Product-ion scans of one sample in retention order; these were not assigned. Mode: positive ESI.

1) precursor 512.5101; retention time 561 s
177.1103(10) / 179.1121(10) / 205.0899(13)
240.2720(11) / 253.2752(10) / 270.2827(37)
342.2482(10) / 445.3371(11) / 476.4824(12)
494.4955(75) / 495.5028(23) / 496.4926(11)
510.3954(12) / 512.5052(100)

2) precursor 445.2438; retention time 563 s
107.9665(8) / 117.0489(7) / 123.0438(8)
141.0477(7) / 164.9860(7) / 195.9754(7)
242.1584(8) / 255.1129(7) / 331.9390(11)
388.2544(7) / 401.1316(8) / 443.1233(7)
443.3320(64) / 445.2405(100)

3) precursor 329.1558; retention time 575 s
99.0741(7) / 166.1197(7) / 182.0499(7)
191.0098(6) / 191.0350(7) / 191.1457(6)
206.1408(10) / 207.1240(18) / 208.1334(10)
237.1068(7) / 324.3190(6) / 327.1697(10)
327.2437(9) / 329.1606(100)

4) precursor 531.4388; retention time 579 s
101.0707(15) / 226.9538(10) / 252.8411(8)
268.9629(13) / 279.1277(11) / 300.9485(10)
303.2304(9) / 319.1043(9) / 353.1518(9)
387.9820(11) / 529.2368(15) / 529.3871(10)
529.4537(14) / 531.4467(100)

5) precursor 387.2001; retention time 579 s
90.9761(7) / 109.0825(5) / 123.0467(6)
152.9702(4) / 168.0410(4) / 169.0296(9)
173.9917(5) / 191.0164(4) / 234.0242(6)
282.2474(4) / 341.1904(14) / 385.1879(7)
385.2519(28) / 387.1999(100)

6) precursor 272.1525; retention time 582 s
148.0854(17) / 149.0700(5) / 149.0851(9)
159.0874(5) / 206.0907(5) / 211.1346(5)
213.0534(5) / 228.2700(7) / 230.1122(7)
230.1389(42) / 231.1470(5) / 254.1382(5)
270.2800(26) / 272.1528(100)

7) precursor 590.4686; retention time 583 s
87.9771(12) / 95.0825(12) / 277.9886(12)
300.3209(15) / 349.2636(12) / 543.3685(12)
587.3171(14) / 587.4364(17) / 587.5499(100)
588.3696(18) / 588.4029(21) / 588.4464(19)
588.5032(19) / 588.5526(34)

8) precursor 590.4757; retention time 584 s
126.0281(8) / 139.0757(10) / 210.0834(9)
293.1735(8) / 306.2886(8) / 348.2420(8)
584.1871(8) / 587.4285(13) / 587.4872(8)
587.5490(75) / 588.3839(15) / 588.4354(9)
588.5532(41) / 590.4782(100)

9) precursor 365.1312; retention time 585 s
89.0605(5) / 133.1010(5) / 137.0581(7)
158.9639(7) / 195.0977(6) / 243.0982(6)
277.1330(5) / 279.1241(6) / 303.1751(5)
307.1486(5) / 332.1098(5) / 363.1731(10)
363.2095(8) / 365.1350(100)

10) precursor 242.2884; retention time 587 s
173.0763(100) / 183.0615(84) / 197.9762(84)

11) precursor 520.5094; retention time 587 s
226.9535(7) / 252.2678(6) / 264.2696(100)
265.2751(25) / 282.2777(21) / 405.2891(10)
460.2430(6) / 490.5132(11) / 502.4919(11)
517.1994(7) / 517.2571(13) / 517.3409(20)
518.3353(16) / 520.5144(78)

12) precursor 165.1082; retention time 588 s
107.0580(11) / 120.0582(5) / 123.0545(4)
124.0646(11) / 124.0857(100) / 125.0733(4)
147.0936(9) / 148.0865(18) / 165.1111(29)

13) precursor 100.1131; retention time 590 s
82.0652(16) / 83.0849(28) / 100.1097(100)

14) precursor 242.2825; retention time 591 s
107.9677(59) / 113.1300(86) / 162.0921(93)
173.9858(83) / 177.1032(76) / 181.0896(72)
188.1076(55) / 189.1179(69) / 195.9719(59)
202.1069(100) / 203.0989(72) / 226.0994(72)

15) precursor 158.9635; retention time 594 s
90.9423(13) / 90.9764(100) / 117.0542(7)

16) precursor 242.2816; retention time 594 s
87.9770(14) / 90.9791(10) / 107.9678(4)
120.0819(5) / 137.0764(5) / 159.0873(5)
171.1163(4) / 173.9905(7) / 174.0188(4)
174.9960(4) / 201.1395(4) / 205.1198(4)
227.1537(5) / 242.2832(100)

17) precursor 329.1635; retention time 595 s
83.0110(33) / 90.9771(82) / 158.9642(100)
172.9857(29) / 183.0593(33) / 195.0739(25)
197.0787(66) / 207.1363(36) / 240.2751(26)
263.9521(38) / 283.1460(46) / 300.1030(25)
327.1504(25) / 327.3101(24)

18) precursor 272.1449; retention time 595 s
111.9549(5) / 121.0971(8) / 124.0861(16)
133.0634(8) / 148.0835(11) / 149.0709(13)
190.1004(9) / 195.0886(7) / 230.1086(10)
230.1393(100) / 231.1160(26) / 231.1522(11)
270.2775(33) / 270.3090(6)

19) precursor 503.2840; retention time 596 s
123.0818(5) / 167.0279(6) / 223.0919(7)
225.0396(6) / 253.1367(5) / 370.2097(5)
399.2322(6) / 442.3119(6) / 446.2831(6)
457.2820(16) / 458.2879(6) / 501.2547(18)
501.3318(36) / 503.2864(100)

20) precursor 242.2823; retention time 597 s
95.0600(3) / 143.0856(6) / 199.0967(4)
201.1261(5) / 223.0837(4) / 242.2843(100)

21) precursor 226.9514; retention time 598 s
90.9760(100) / 95.0851(5) / 125.0666(6)
143.9674(4) / 146.0701(6) / 148.0866(5)
158.9646(41) / 159.0941(4)

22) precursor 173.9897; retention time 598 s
146.0826(78) / 157.0663(81) / 173.9860(100)

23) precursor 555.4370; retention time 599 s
87.0422(13) / 235.1262(9) / 273.1833(9)
278.2734(8) / 299.1927(9) / 327.2289(12)
328.2349(12) / 476.4220(9) / 551.6167(8)
552.6372(11) / 553.3026(18) / 553.3401(41)
553.8510(38) / 555.4334(100)

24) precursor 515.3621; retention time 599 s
80.9491(7) / 99.0770(8) / 121.0615(5)
197.1193(8) / 219.0995(6) / 252.0697(6)
269.1393(7) / 285.2856(8) / 432.9669(7)
512.2568(6) / 512.5150(6) / 513.2742(9)
513.3513(6) / 515.3545(100)

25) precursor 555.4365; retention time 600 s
203.1246(6) / 273.1820(16) / 274.1852(10)
278.9894(5) / 327.2250(41) / 328.1911(6)
329.2337(6) / 525.4119(5) / 536.3730(5)
553.2778(10) / 553.3516(22) / 553.4519(7)
553.8533(10) / 555.4353(100)

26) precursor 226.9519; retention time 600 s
90.9765(100) / 125.0854(5) / 139.0878(7)
144.0799(5) / 158.9275(6) / 158.9664(25)
168.0898(10) / 182.8884(6) / 184.1145(8)
196.1130(6)

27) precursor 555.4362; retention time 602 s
263.1410(6) / 268.3114(7) / 273.1830(33)
283.2642(7) / 299.1949(7) / 300.2021(6)
302.2132(9) / 327.2328(36) / 328.2308(13)
421.2513(6) / 553.2645(8) / 553.3412(10)
553.4436(6) / 555.4396(100)

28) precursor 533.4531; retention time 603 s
165.0899(7) / 185.1212(7) / 214.1830(6)
249.1384(6) / 264.2678(10) / 269.1783(7)
331.3392(8) / 424.3211(6) / 530.8500(9)
531.2848(7) / 531.3427(20) / 531.3944(15)
531.4824(10) / 533.4489(100)

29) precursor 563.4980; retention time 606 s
97.1037(12) / 111.1155(16) / 139.1118(8)
139.1351(8) / 149.1326(12) / 245.2226(8)
263.2402(47) / 283.2665(11) / 548.5283(7)
560.3882(15) / 560.5162(10) / 561.2475(7)
561.3220(100) / 561.4471(9)

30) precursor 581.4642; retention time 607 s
83.0860(100) / 195.9725(76) / 245.2255(74)
258.1631(41) / 267.1500(55) / 281.2455(42)
282.2478(69) / 302.0250(42) / 307.3286(47)
317.8738(68) / 325.2130(89) / 326.2213(50)
333.0888(42) / 578.5673(47)

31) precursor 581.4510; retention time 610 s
212.1337(5) / 226.9505(7) / 235.9609(6)
257.1913(6) / 301.2174(40) / 325.2115(68)
326.2168(21) / 371.2004(7) / 442.3886(5)
560.5300(6) / 578.4919(5) / 579.3007(12)
579.4720(8) / 581.4465(100)

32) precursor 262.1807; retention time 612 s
82.0716(51) / 118.9722(57) / 125.0330(53)
126.0261(100) / 134.0335(55) / 148.0150(57)
163.0990(41) / 178.1255(39) / 179.0870(55)
202.0869(41) / 221.1390(53) / 244.1596(41)
260.1837(59) / 262.1788(92)

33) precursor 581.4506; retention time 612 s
87.0437(12) / 121.0994(8) / 177.0914(8)
181.1557(7) / 213.9800(7) / 300.2382(7)
301.2142(35) / 325.2118(83) / 342.1637(8)
399.9320(8) / 463.2688(7) / 578.3780(10)
578.5472(9) / 581.4534(100)

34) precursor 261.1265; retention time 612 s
90.9786(6) / 122.0954(8) / 125.0227(9)
126.0314(16) / 138.1021(10) / 150.0669(6)
158.1202(7) / 160.0737(10) / 193.0555(8)
204.1486(12) / 218.1249(9) / 220.1089(7)
220.1278(12) / 261.1299(100)

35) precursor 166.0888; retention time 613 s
82.0256(6) / 84.0433(5) / 123.0931(4)
124.0871(100) / 125.0682(15) / 125.0840(10)
148.0856(12) / 149.0719(5) / 149.0883(5)

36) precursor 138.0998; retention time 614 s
97.0769(4) / 121.0760(4) / 122.0826(6)
138.1024(100)

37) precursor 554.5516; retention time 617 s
87.0417(22) / 90.9803(9) / 99.0848(9)
257.2663(13) / 280.3016(10) / 298.3076(30)
536.5416(100) / 537.5458(48) / 541.4979(9)
551.4229(18) / 551.5383(10) / 551.5718(16)
551.6328(54) / 554.5453(100)

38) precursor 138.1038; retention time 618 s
121.0781(6) / 138.1022(100)

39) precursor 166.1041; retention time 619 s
124.0860(100) / 125.0680(5) / 125.0900(11)
148.0873(7) / 149.0720(4)

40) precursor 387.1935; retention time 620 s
137.0561(11) / 152.0097(12) / 182.0850(8)
183.0674(9) / 259.8818(7) / 329.1750(16)
341.1971(9) / 342.0119(11) / 342.2022(8)
385.1636(11) / 385.2253(13) / 385.2553(22)
385.2901(11) / 387.1987(100)

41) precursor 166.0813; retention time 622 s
83.0619(4) / 84.0448(12) / 123.0892(5)
124.0419(4) / 124.0858(100) / 125.0836(9)
148.0933(4) / 149.0682(4) / 149.0829(7)

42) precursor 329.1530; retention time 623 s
80.0217(60) / 90.9730(49) / 123.0368(47)
148.0055(47) / 165.0580(53) / 165.1122(47)
190.9500(49) / 191.0182(49) / 207.1214(56)
225.0736(47) / 240.2730(47) / 263.9132(100)
284.1394(51) / 327.2033(51)

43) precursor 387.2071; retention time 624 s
103.0128(15) / 126.0266(11) / 167.0236(11)
168.0368(12) / 177.0919(14) / 195.9727(15)
199.0892(14) / 298.9780(11) / 311.1621(14)
341.1693(12) / 341.1951(12) / 385.1898(22)
385.2184(20) / 385.2545(100)

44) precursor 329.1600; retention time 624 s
95.0490(6) / 101.0684(6) / 148.0889(5)
158.9661(4) / 207.1250(8) / 237.1080(4)
245.0294(8) / 283.1524(6) / 291.1110(5)
299.0783(4) / 327.1346(5) / 327.1725(5)
327.3837(4) / 329.1607(100)

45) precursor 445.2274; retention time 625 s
148.1135(15) / 181.0832(18) / 213.1460(12)
237.1498(14) / 249.1050(13) / 255.0834(13)
294.9176(14) / 311.1496(19) / 371.2282(20)
400.2352(21) / 403.2365(14) / 443.2314(31)
443.2945(33) / 443.3396(100)

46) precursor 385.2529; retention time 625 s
115.0676(11) / 179.1056(10) / 181.0818(13)
181.1214(10) / 183.0613(20) / 211.0975(9)
258.9982(10) / 323.1807(11) / 329.1813(10)
341.1738(14) / 383.1523(11) / 383.2017(25)
383.2750(92) / 385.2571(100)

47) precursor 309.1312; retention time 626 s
80.9365(5) / 90.9766(5) / 123.0820(5)
162.9877(8) / 193.0796(6) / 195.1087(9)
226.9538(5) / 242.9233(5) / 262.9987(6)
307.1140(9) / 307.1564(19) / 307.2355(5)
307.2871(7) / 309.1326(100)

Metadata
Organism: Homo sapiens
Mass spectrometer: impact
Sample: clinical group: healthy; material: feces; time: day 2; extract: ethanol-water (9:1); method: C18 reverse phase, ESI positive, Maxis Impact HD
Data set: Malawi Legume Study
MassIVE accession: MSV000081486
